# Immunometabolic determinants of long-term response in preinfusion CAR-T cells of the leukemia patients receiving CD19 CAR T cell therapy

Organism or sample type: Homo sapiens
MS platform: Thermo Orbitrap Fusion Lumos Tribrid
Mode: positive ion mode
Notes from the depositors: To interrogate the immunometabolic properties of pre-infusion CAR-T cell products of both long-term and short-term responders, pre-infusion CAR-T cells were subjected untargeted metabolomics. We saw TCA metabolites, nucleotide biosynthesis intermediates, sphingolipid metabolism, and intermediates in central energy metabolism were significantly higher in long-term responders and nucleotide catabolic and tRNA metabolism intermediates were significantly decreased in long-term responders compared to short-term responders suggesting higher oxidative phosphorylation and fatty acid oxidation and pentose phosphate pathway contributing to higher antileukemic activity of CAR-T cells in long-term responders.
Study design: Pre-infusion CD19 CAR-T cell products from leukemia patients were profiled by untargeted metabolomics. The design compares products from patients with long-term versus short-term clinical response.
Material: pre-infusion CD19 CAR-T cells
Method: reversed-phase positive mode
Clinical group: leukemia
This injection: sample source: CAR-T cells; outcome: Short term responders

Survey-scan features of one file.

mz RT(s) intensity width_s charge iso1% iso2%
130.0498 234 9.7e5 12 - - -
126.0549 234 9.0e5 18 - - -
139.0500 234 6.3e5 2 - - -
123.1168 234 4.2e5 7 - - -
123.0441 234 3.1e5 6 - - -
137.0708 234 2.9e5 10 - - -
124.0586 234 2.1e5 16 - - -
307.0838 234 1.4e5 6 - - -
113.1073 234 9.4e5 11 - - -
219.7121 234 5.7e5 3 2 43 -
123.0804 234 5.2e5 5 - - -
139.0865 234 3.9e5 3 - - -
102.1277 234 3.4e5 3 - - -
159.9691 234 3.3e5 5 - - -
194.1176 235 1.2e6 3 - - -
552.1797 235 8.3e5 3 - - -
153.0408 235 4.3e5 6 - - -
327.1416 235 2.1e5 2 - - -
315.0934 235 1.8e5 3 - - -
348.0704 235 1.6e5 5 - - -
128.0453 235 1.4e5 11 - - -
130.0079 235 8.2e5 2 - - -
138.0427 235 8.1e5 3 - - -
108.0807 235 5.8e5 3 - - -
334.1024 235 5.0e5 3 2 28 -
667.1975 235 4.9e5 2 - - -
574.1617 235 4.5e5 3 - - -
182.9853 235 4.5e5 15 - - -
178.2831 235 4.3e5 3 - - -
119.0352 235 4.1e5 3 - - -
435.2440 235 3.3e5 2 - - -
990.3488 235 2.9e5 4 2 75 -
353.0406 235 2.4e5 3 - - -
110.0348 235 2.1e5 2 - - -
369.0133 235 1.9e5 3 - - -
603.2620 235 1.8e5 2 - - -
128.0193 235 1.5e5 7 - - -
1069.8801 235 1.5e5 2 - - -
166.1568 236 5.6e5 3 - - -
130.0498 236 5.6e5 15 - - -
307.0442 236 4.4e5 3 - - -
121.1576 236 4.1e5 2 - - -
172.9770 236 3.6e5 11 - - -
200.9721 236 3.5e5 9 - - -
172.0184 236 3.5e5 14 - - -
588.1103 236 3.4e5 3 - - -
150.0143 236 3.2e5 9 - - -
487.2309 236 2.3e5 3 - - -
198.1600 236 2.2e5 5 - - -
168.1599 236 2.1e5 3 - - -
114.0733 236 1.5e5 16 - - -
139.9821 237 8.2e5 5 - - -
120.0237 237 5.5e5 18 - - -
132.0035 237 5.2e5 12 - - -
306.0811 237 4.9e5 5 - - -
128.9507 237 4.5e5 31 - - -
122.0194 237 3.6e5 9 - - -
244.1191 237 3.2e5 3 - - -
187.0536 237 3.1e5 3 - - -
402.0940 237 1.4e5 2 - - -
186.9564 237 6.6e5 18 - - -
148.0186 237 2.6e5 14 - - -
156.1383 237 2.4e5 5 - - -
144.0236 237 1.5e5 10 - - -
130.9664 238 2.2e5 14 - - -
176.0135 238 2.1e5 13 - - -
167.9770 238 1.9e5 13 - - -
114.9714 238 1.6e5 13 - - -
354.5283 239 3.0e5 3 3 79 -
488.2351 239 5.7e5 3 1 20 -
150.0914 239 3.9e5 7 - - -
137.0709 239 2.4e5 11 - - -
251.1061 239 1.4e5 3 - - -
188.0918 241 4.2e5 4 - - -
173.0784 241 3.1e5 4 - - -
207.9853 241 2.6e5 13 - - -
199.9966 241 2.4e5 13 - - -
236.9389 241 1.4e5 15 - - -
115.0865 242 4.9e5 2 - - -
151.0965 242 2.3e5 9 - - -
189.1234 242 2.0e5 4 - - -
137.9871 242 1.5e5 13 - - -
271.0748 242 1.9e5 3 - - -
311.1239 242 1.5e5 2 - - -
476.1886 242 1.5e5 2 - - -
120.0808 242 1.4e5 8 - - -
121.0887 243 5.6e5 5 - - -
102.0130 244 3.4e5 31 - - -
143.9969 244 1.5e5 16 - - -
708.1503 245 7.4e5 5 1 31 -
122.1028 245 3.9e5 4 - - -
354.5791 245 3.6e5 4 - - -
460.1937 245 3.3e5 2 - - -
348.0705 245 2.1e5 11 - - -
122.1047 245 1.6e5 5 - - -
138.0913 245 5.7e5 4 - - -
379.0982 245 3.9e5 5 1 17 -
378.1329 245 1.9e5 3 - - -
139.9821 246 5.0e5 19 - - -
169.9773 246 2.0e5 13 - - -
